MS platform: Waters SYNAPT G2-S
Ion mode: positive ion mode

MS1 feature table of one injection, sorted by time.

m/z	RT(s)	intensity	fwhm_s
210.110	250	1.7e2	10
299.107	251	3.6e2	8
375.097	251	3.1e2	8
281.088	251	3.0e2	9
418.239	251	2.7e2	24
838.231	251	2.4e2	12
315.083	251	2.0e2	18
149.023	251	1.8e2	11
271.164	251	1.6e2	10
194.153	252	4.4e2	15
164.091	252	4.1e2	11
522.592	252	2.8e2	13
226.107	252	2.6e2	10
162.112	252	2.6e2	11
503.107	252	2.2e2	13
266.998	252	1.8e2	17
395.166	252	1.6e2	9
258.278	253	3.7e2	25
500.480	253	2.1e2	26
327.199	253	1.9e2	6
638.303	253	1.6e2	21
523.597	253	1.6e2	14
422.471	254	2.8e2	11
371.062	254	1.7e2	15
837.226	255	4.5e2	12
348.324	255	3.5e2	5
474.461	255	3.0e2	8
209.152	255	2.5e2	31
112.076	255	1.7e2	4
537.162	256	3.9e2	13
837.241	256	3.8e2	10
472.448	256	2.1e2	11
268.976	256	1.5e2	8
613.381	257	3.9e2	11
138.054	257	2.0e2	6
368.424	257	2.0e2	14
538.159	258	3.2e2	13
402.408	260	3.9e2	20
803.245	264	1.9e2	7
705.128	265	4.8e2	18
474.465	266	2.8e2	6
389.399	266	2.2e2	8
612.180	267	4.2e2	5
516.542	267	3.5e2	8
341.018	268	2.5e2	14
321.128	268	1.9e2	7
344.979	269	2.6e2	10
708.124	269	2.1e2	29
837.224	269	2.0e2	13
781.155	269	1.8e2	6
707.116	269	1.7e2	10
357.066	269	1.7e2	9
409.180	269	1.6e2	6
436.943	270	2.4e2	8
221.082	270	1.6e2	38
706.135	270	1.6e2	8
333.024	270	1.6e2	6
416.034	270	1.5e2	24
242.275	270	1.5e2	12
392.240	271	1.5e2	9
335.337	272	1.8e2	14
144.928	272	1.8e2	7
280.095	275	2.1e2	25
616.400	275	2.0e2	9
488.511	275	1.6e2	14
802.232	276	3.0e2	9
536.163	276	3.0e2	8
332.963	276	2.2e2	10
202.969	276	1.6e2	16
528.510	277	3.3e2	18
762.203	277	2.8e2	9
257.964	277	1.7e2	11
165.113	278	2.1e2	37
365.153	278	2.1e2	37
502.492	278	1.6e2	13
409.181	279	1.8e2	17
112.896	280	3.3e2	6
112.112	280	2.9e2	25
306.305	280	2.7e2	28
615.407	280	2.1e2	9
420.973	280	1.9e2	6
233.077	280	1.5e2	22
452.915	281	4.8e2	7
296.925	281	3.2e2	4
375.212	281	2.2e2	4
321.129	282	2.1e2	10
146.165	282	2.1e2	21
785.233	282	1.6e2	19
170.127	283	3.2e2	13
534.917	283	2.6e2	7
518.949	283	2.3e2	9
209.173	283	2.0e2	8
591.384	285	1.6e2	16
240.986	287	3.0e2	15
394.437	287	2.1e2	19
836.221	288	2.5e2	13
542.561	288	2.0e2	35
783.148	288	1.8e2	12
341.015	289	2.5e2	29
530.526	290	2.7e2	20
500.481	290	1.9e2	27
429.083	290	1.7e2	15
361.960	290	1.6e2	30
408.360	290	1.6e2	21
346.344	290	1.6e2	46
705.115	291	2.8e2	9
415.031	291	2.5e2	32
762.222	291	2.1e2	15
102.968	292	3.7e2	11
782.150	292	3.5e2	13
171.148	292	3.4e2	7
149.024	292	2.0e2	16
783.137	292	1.5e2	39
801.246	293	3.9e2	12
188.174	293	2.3e2	39
761.227	294	2.4e2	9
261.129	294	2.3e2	12
143.030	294	2.3e2	25
101.009	294	1.7e2	14
472.448	294	1.6e2	15
366.408	295	2.8e2	15
236.943	295	1.7e2	22
801.237	297	4.7e2	11
706.126	297	2.7e2	18
800.255	297	2.0e2	14
803.231	297	1.6e2	11
158.996	299	4.0e2	25
362.955	299	3.3e2	13
158.011	299	2.7e2	37
496.953	299	2.6e2	23
779.131	299	1.9e2	8
534.918	299	1.6e2	13
240.987	300	3.2e2	7
339.964	300	1.6e2	11
257.965	301	3.5e2	25
502.971	301	3.4e2	25
782.136	301	2.8e2	21
402.404	301	2.5e2	9
404.987	301	2.2e2	10
321.128	301	1.8e2	8
378.929	301	1.8e2	8
136.930	301	1.7e2	18
144.927	302	4.1e2	10
836.217	302	3.2e2	6
186.994	302	2.5e2	21
220.970	302	2.2e2	14
613.176	302	2.0e2	42
318.946	302	1.7e2	15
120.965	303	2.6e2	17
502.966	303	2.5e2	13
284.972	303	2.0e2	5
299.108	303	1.9e2	15
356.068	303	1.8e2	16
333.016	303	1.5e2	15
128.953	304	2.0e2	14
578.953	304	1.8e2	11
518.941	305	3.3e2	28
116.986	305	2.1e2	18
260.956	305	1.9e2	32
600.943	305	1.8e2	14
835.244	306	4.6e2	8
423.196	306	4.3e2	10
240.984	306	4.0e2	22
202.968	306	2.4e2	15
217.103	306	2.3e2	14
209.174	306	1.8e2	15
100.971	306	1.6e2	27
389.396	307	3.2e2	6
146.165	307	1.8e2	60
247.165	307	1.5e2	21
488.505	308	2.5e2	15
155.974	308	1.7e2	10
240.231	308	1.6e2	20
762.224	310	3.9e2	8
240.987	310	3.2e2	7
802.236	310	3.2e2	12
688.200	312	2.9e2	5
440.172	312	1.7e2	18
214.953	313	3.0e2	12
315.079	313	1.8e2	7
637.301	313	1.7e2	8
414.951	314	3.3e2	16
415.036	314	2.3e2	15
392.903	314	2.0e2	26
354.940	314	1.9e2	8
452.912	314	1.7e2	20
460.474	315	3.6e2	4
230.137	315	2.5e2	15
312.361	315	2.3e2	3
502.496	315	2.0e2	13
194.116	316	3.7e2	21
129.138	316	2.6e2	29
297.141	316	2.5e2	6
707.133	316	2.4e2	14
341.017	316	1.7e2	6
392.245	317	2.4e2	21
294.924	318	1.9e2	8
615.399	319	1.9e2	18
144.927	320	4.2e2	13
202.968	320	3.3e2	5
